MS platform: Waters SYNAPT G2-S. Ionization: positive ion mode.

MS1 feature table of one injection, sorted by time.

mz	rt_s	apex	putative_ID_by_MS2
215.139	112	1.5e3
275.110	117	1.3e6
146.061	117	2.4e5
181.072	117	1.4e5
542.143	117	9.2e4
151.039	117	8.4e4
152.071	117	7.2e4
118.065	117	6.5e4
313.085	117	5.0e4
281.113	117	4.7e4
399.126	117	3.2e4
316.176	117	2.9e4
253.128	117	2.2e4
132.102	117	1.9e4
229.155	117	8.5e3
211.058	117	8.4e3
123.044	117	8.2e3
271.075	117	7.7e3
225.071	117	6.8e3
108.045	117	4.8e3
165.091	117	4.1e3
164.071	117	3.0e3
196.097	117	3.0e3
183.113	117	2.7e3
140.017	117	1.8e3
145.064	117	1.5e3
154.086	117	1.4e3
236.093	117	1.4e3
162.022	117	1.3e3
148.113	121	4.2e6
319.136	121	5.9e5
190.050	121	2.3e5
162.055	121	1.2e5
117.070	121	1.1e5
338.087	121	5.0e4
385.146	121	4.6e4
297.154	121	2.3e4
166.086	121	1.5e4
117.057	121	1.4e4
317.120	121	8.8e3
195.123	121	4.9e3
145.049	121	4.2e3
327.143	121	2.6e3
387.159	121	2.3e3
281.149	121	2.2e3
299.162	121	1.4e3
176.071	121	1.4e3
341.180	125	5.3e5
103.039	125	1.2e5
309.154	125	1.1e5
279.144	125	8.0e4
235.117	125	7.7e4
191.091	125	4.7e4
207.123	125	2.5e4
153.055	125	2.2e4
251.149	125	1.3e4
163.097	125	1.3e4
175.096	125	1.1e4
131.070	125	1.1e4
125.060	125	9.8e3
121.085	125	7.0e3
195.065	125	6.2e3
197.128	125	5.9e3
227.139	125	2.1e3
177.091	125	2.0e3
407.188	130	1.2e6
395.094	130	1.6e5
137.060	130	5.7e4
340.175	130	5.0e4
219.063	130	4.2e4
179.070	130	3.9e4
177.055	130	1.8e4
381.113	130	1.1e4
197.080	130	1.0e4
393.078	130	6.1e3
149.060	130	4.6e3
151.075	130	3.0e3
119.049	130	2.2e3
117.034	130	1.3e3
175.112	130	1.2e3
371.227	133	3.1e6
133.086	133	3.1e5
177.112	133	2.2e5
385.206	133	2.1e5
327.201	133	7.0e4
221.138	133	5.4e4
265.164	133	4.3e4
263.102	133	1.8e4
203.081	133	1.3e4
367.196	133	1.2e4
243.134	133	1.1e4
147.044	133	6.9e3
175.148	133	6.6e3
425.143	133	6.5e3
158.060	133	5.4e3
439.157	133	3.8e3
119.086	133	2.8e3
205.122	133	2.2e3
131.050	133	1.9e3
181.086	133	1.6e3
415.253	138	2.5e6
130.050	138	7.5e5
160.043	138	1.8e5
136.076	138	9.7e4
129.066	138	9.3e4
366.111	138	7.5e4
118.065	138	7.3e4
147.077	138	5.5e4
183.079	138	2.6e4
227.104	138	2.4e4
213.091	138	1.2e4
267.122	138	8.3e3
123.044	138	6.7e3
145.029	138	5.1e3
105.070	138	3.6e3
451.214	142	4.4e6
429.232	142	6.2e5
467.188	142	3.0e5
411.221	142	2.0e4
383.130	142	1.9e4
237.123	142	1.6e4
397.109	142	1.2e4
283.115	142	6.4e3
221.079	142	6.2e3
441.172	142	4.0e3
167.107	142	3.8e3
326.196	142	3.0e3
342.191	142	2.8e3
249.117	147	2.2e5
182.097	147	1.2e5
167.073	147	4.0e4
309.191	147	3.4e4
302.196	147	1.2e4
274.069	147	2.4e3
189.127	147	1.8e3
191.143	147	1.7e3
490.285	151	5.0e5
473.259	151	3.3e5
367.136	151	2.7e4
256.107	151	2.5e4
191.105	151	6.6e3
427.194	151	6.4e3
269.136	151	2.6e3
509.220	154	1.7e5
225.110	154	7.6e4
146.060	154	1.9e4
107.049	154	1.3e4
239.089	154	9.1e3
193.121	154	7.7e3
135.117	154	7.5e3
109.065	154	6.4e3
149.096	154	6.0e3
107.086	154	4.5e3
199.021	154	4.2e3
469.203	154	2.9e3
263.092	154	2.9e3
131.086	154	2.3e3
209.153	154	2.1e3
323.107	154	1.5e3
132.080	154	1.5e3
259.097	154	1.5e3
453.170	154	1.2e3
334.092	159	9.3e3
297.145	159	7.5e3
425.141	159	6.8e3
357.116	159	1.2e3
247.099	159	1.2e3
374.084	163	2.2e5
130.065	163	1.1e5	C9H8N+
235.169	163	9.7e4
451.193	163	4.3e4
429.211	163	3.2e4
177.127	163	2.2e4
330.227	163	9.9e3
217.159	163	6.0e3
225.149	163	5.0e3
207.138	163	4.2e3
103.054	163	2.5e3
161.133	163	1.9e3
220.096	163	1.7e3
275.110	163	1.5e3
137.096	163	1.4e3
163.112	163	1.4e3
151.076	168	4.9e3
193.086	168	4.5e3
421.146	168	3.1e3
223.132	168	2.3e3
397.109	172	1.3e4
344.206	172	1.2e4
167.071	172	1.2e4
163.075	172	4.1e3
597.270	177	2.3e5
279.131	177	2.8e4
328.211	177	2.1e4
471.218	177	1.5e4
427.192	177	1.0e4
399.125	177	8.2e3
221.078	177	8.1e3
305.110	177	6.8e3
251.126	177	4.3e3
175.148	177	3.8e3
201.164	177	3.6e3
227.126	177	3.2e3
233.116	177	2.7e3
219.174	177	2.7e3
319.134	177	1.4e3
325.161	177	1.3e3
111.081	177	1.3e3
451.193	180	2.3e4
217.159	180	1.9e4
182.096	180	1.2e4
483.146	180	7.6e3
367.135	180	7.0e3
316.156	180	6.6e3
197.081	180	4.0e3
265.104	180	4.0e3
207.100	180	3.5e3
248.093	180	3.1e3
203.179	180	3.0e3
199.148	180	2.4e3
299.165	180	2.3e3
307.115	180	2.2e3
297.130	180	1.9e3
307.151	180	1.9e3
161.096	180	1.7e3
147.117	180	1.7e3
381.115	184	1.3e4
211.131	184	4.1e3
229.118	184	3.9e3
469.167	184	3.6e3
205.085	184	2.2e3
253.142	184	1.4e3
165.070	184	1.3e3
161.059	184	1.3e3
330.227	189	3.4e4
272.185	189	1.6e4
288.084	189	1.5e4
163.075	189	5.3e3
295.188	189	3.8e3
286.108	189	2.8e3
118.086	189	1.9e3
313.162	189	1.6e3
265.143	189	1.5e3
311.183	189	1.2e3
463.156	192	4.2e4
387.161	192	3.5e4
247.132	192	9.8e3
285.187	192	8.7e3
427.156	192	8.0e3
311.147	192	7.3e3
120.081	192	7.1e3
449.177	192	6.8e3
291.131	192	6.3e3
293.136	192	5.0e3
201.125	192	4.2e3
300.087	192	3.4e3
337.160	192	3.1e3
465.171	192	3.1e3
249.147	192	2.8e3
219.137	192	2.7e3
173.132	192	2.7e3
159.117	192	2.4e3
409.145	192	2.1e3
123.081	192	1.8e3
267.158	192	1.6e3
275.127	192	1.5e3
166.084	192	1.5e3
525.286	197	2.3e4
481.260	197	2.0e4
133.086	197	9.7e3
237.184	197	4.2e3
229.141	197	3.6e3
130.065	197	3.4e3
309.130	197	1.8e3
253.104	197	1.6e3
345.151	201	8.2e4
346.221	201	2.0e4
473.197	201	9.3e3
385.145	201	8.8e3
429.116	201	3.9e3
293.172	201	3.3e3
181.062	201	2.7e3
287.146	201	2.2e3
245.079	201	2.1e3
407.129	201	1.7e3
291.119	201	1.6e3
297.166	201	1.1e3
455.223	205	1.4e4
383.130	205	1.1e4
332.242	205	9.9e3
253.179	205	6.2e3
239.125	205	5.1e3
177.127	205	3.8e3
462.231	205	3.5e3
203.070	205	2.6e3
547.197	205	2.2e3
371.165	205	1.9e3
272.185	209	1.5e4
411.198	209	1.3e4
330.136	209	8.8e3
237.043	209	3.5e3
135.080	209	2.4e3
425.140	212	1.1e4
302.195	212	6.0e3
183.080	212	4.5e3
309.166	212	4.1e3
379.098	212	4.1e3
225.110	212	2.9e3
349.088	212	2.7e3
336.179	212	1.2e3
501.172	212	1.1e3
231.135	217	7.1e3
326.195	217	6.2e3
209.153	217	5.8e3
191.142	217	5.4e3
133.086	217	4.7e3
133.101	217	4.4e3
166.089	217	4.4e3
613.337	217	3.3e3
271.151	217	2.3e3
570.314	217	2.2e3
341.156	217	1.3e3
483.145	221	3.3e4
267.121	221	1.0e4
130.065	221	6.7e3
471.217	221	6.5e3
207.100	221	6.4e3
249.110	221	4.8e3
307.115	221	4.5e3
231.100	221	2.3e3
316.116	221	1.7e3
235.092	221	1.2e3
221.116	221	1.1e3
153.055	221	1.1e3
383.130	226	2.7e4
233.116	226	5.3e3
481.130	226	5.1e3
413.214	226	3.0e3
487.190	226	2.3e3
137.059	226	2.2e3
167.106	226	1.8e3
259.096	226	1.5e3
189.091	226	1.4e3
144.992	226	1.2e3
115.965	226	1.1e3
131.049	229	1.7e4
103.054	229	1.0e4
295.187	229	6.7e3
228.063	229	5.5e3
425.142	229	3.9e3
443.153	229	1.2e3
251.126	234	3.8e3
137.988	234	2.7e3
185.115	234	2.4e3
425.177	234	2.4e3
121.101	234	2.2e3
423.125	234	1.7e3
195.912	234	1.5e3
385.145	237	5.2e3
569.312	237	3.1e3
126.971	237	1.3e3
113.964	241	3.2e3
133.086	241	2.3e3
471.181	241	2.2e3
159.956	241	2.0e3
139.988	241	1.5e3
303.168	241	1.4e3
180.101	241	1.4e3
161.060	246	2.5e4
133.065	246	7.8e3
265.104	246	4.2e3
227.059	249	1.2e4
328.211	249	8.9e3
409.182	249	4.8e3
286.201	249	1.6e3
173.078	249	1.3e3
413.265	249	1.2e3
172.976	254	2.8e3
369.152	258	1.4e6
171.080	258	2.6e3
159.082	258	1.8e3
175.111	258	1.2e3
173.096	258	1.2e3
409.056	266	1.3e3
369.071	269	7.8e5
311.080	269	4.5e4
293.074	269	2.4e4
193.020	269	2.0e4
135.087	269	1.9e4
385.037	269	1.8e4
153.094	269	1.7e4
328.140	269	1.3e4
265.085	269	1.3e4
193.078	269	1.2e4
107.062	269	1.1e4
184.017	269	8.8e3
283.092	269	8.4e3
247.078	269	7.9e3
329.088	269	6.1e3
301.097	269	4.2e3
